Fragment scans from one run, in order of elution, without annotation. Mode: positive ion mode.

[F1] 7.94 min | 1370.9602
327.0785 23
383.1410 50
439.2036 71
495.2663 100
496.2691 11
551.3289 64
607.3915 43
663.4543 66
708.5120 83
709.5149 16

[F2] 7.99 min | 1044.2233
73.0475 52
91.0578 100
167.0556 41
225.0431 42
285.0098 40
299.0616 45
300.0631 22
355.0713 45
356.0722 23
371.1014 29

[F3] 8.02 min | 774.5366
73.0474 5
91.0577 8
111.0918 74
112.0872 100
113.1076 3
167.0564 3
285.0102 5
299.0621 5
355.0698 5
371.1016 6

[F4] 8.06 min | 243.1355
119.0609 4
120.0558 7
161.0822 81
163.0976 5
169.8314 4
175.0976 4
179.0930 16
202.1087 100
220.1196 35
243.1348 29

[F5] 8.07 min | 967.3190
73.0474 57
91.0578 100
167.0556 42
225.0432 33
239.0948 30
285.0092 50
299.0617 63
355.0699 50
359.0293 37
371.1021 27

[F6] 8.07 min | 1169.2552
259.9888 5
304.7238 4
523.3902 5
605.8661 4
1169.2578 100

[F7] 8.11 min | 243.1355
68.0500 4
120.0556 5
122.0710 4
134.0716 4
161.0824 87
179.0929 15
202.1087 100
220.1204 31
229.0649 4
243.1356 35

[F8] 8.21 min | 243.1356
120.0561 7
121.0637 3
124.0872 4
134.0708 4
161.0824 89
179.0932 14
202.1088 100
204.1829 5
220.1194 39
243.1360 23

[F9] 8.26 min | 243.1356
59.9433 3
67.0297 4
120.0557 6
148.0969 4
161.0824 100
179.0930 10
202.1090 99
203.1163 4
220.1192 35
243.1358 34

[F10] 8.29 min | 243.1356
68.0504 4
120.0555 9
122.0716 4
134.0718 4
161.0823 92
179.0930 15
201.1127 4
202.1089 100
220.1196 41
243.1359 25

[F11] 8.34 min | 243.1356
64.9316 3
109.8813 3
120.0558 8
134.0717 4
161.0824 80
179.0933 15
202.1089 100
220.1194 38
243.1359 24

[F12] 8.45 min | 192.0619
68.9828 5
82.0143 7
86.9932 8
100.0247 16
105.0035 7
110.0088 10
118.0350 6
128.0194 100
146.0300 32
151.0357 6

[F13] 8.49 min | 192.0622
68.9828 4
82.0143 6
86.9932 7
100.0247 16
105.0035 8
110.0088 10
118.0350 7
128.0193 100
146.0300 34
151.0362 5

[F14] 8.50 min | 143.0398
56.9656 12
61.0079 1
70.0132 18
79.0184 100
84.9602 3
88.0236 35
97.0079 1
120.0236 5

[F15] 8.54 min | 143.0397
56.9656 13
61.0077 1
70.0132 14
79.0184 100
84.9602 10
88.0236 56
97.0079 3
97.0287 2
102.9705 2
120.0236 12

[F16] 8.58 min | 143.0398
56.9656 13
70.0132 13
78.9977 2
79.0185 100
84.9602 27
88.0236 62
97.0080 4
97.0288 3
102.9706 5
120.0237 19

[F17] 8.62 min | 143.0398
56.9656 13
70.0132 13
79.0185 100
84.9602 73
88.0236 67
97.0080 8
97.0287 4
102.9705 14
120.0237 36
120.9809 4

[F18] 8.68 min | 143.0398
56.9656 7
70.0132 4
78.9976 2
79.0184 28
84.9602 100
88.0236 16
97.0079 7
102.9705 17
120.0237 30
120.9809 5

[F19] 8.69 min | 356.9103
71.0593 4
78.0095 4
90.9770 100
220.9351 54
288.9221 57
315.8840 14
320.8562 6

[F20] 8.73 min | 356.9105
90.9771 100
218.2734 5
220.9346 51
288.9226 61
305.2570 5
315.8856 10
323.1888 6

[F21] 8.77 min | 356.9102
51.0055 3
90.9771 100
220.9351 39
288.9217 52
315.8844 11
320.8613 5

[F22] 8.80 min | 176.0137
55.9352 9
78.9977 8
97.0079 23
106.9922 34
125.0027 100
128.9508 15
146.9615 15
153.9561 8
158.0031 18
176.0135 18

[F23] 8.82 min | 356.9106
74.0614 4
81.9015 4
82.9840 5
84.0403 5
90.9770 100
220.9344 49
245.0096 6
288.9221 54
315.8854 8

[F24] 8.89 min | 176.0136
55.9352 9
97.0079 22
106.9922 36
125.0026 100
128.9508 15
135.9455 8
146.9615 13
153.9559 6
158.0031 16
176.0134 17

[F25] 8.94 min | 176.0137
78.9976 7
97.0080 22
106.9922 35
125.0027 100
128.9509 15
135.9455 7
146.9615 13
153.9560 7
158.0030 18
176.0135 19

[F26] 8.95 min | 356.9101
82.0049 4
90.9771 100
139.8157 5
220.9350 43
288.9228 51
315.8818 5
334.0262 5
335.9817 5

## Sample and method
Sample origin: Homo sapiens
Treatment: parthenolide
Method: positive mode LC-MS, Q Exactive
Material: cancer cell extract
Project: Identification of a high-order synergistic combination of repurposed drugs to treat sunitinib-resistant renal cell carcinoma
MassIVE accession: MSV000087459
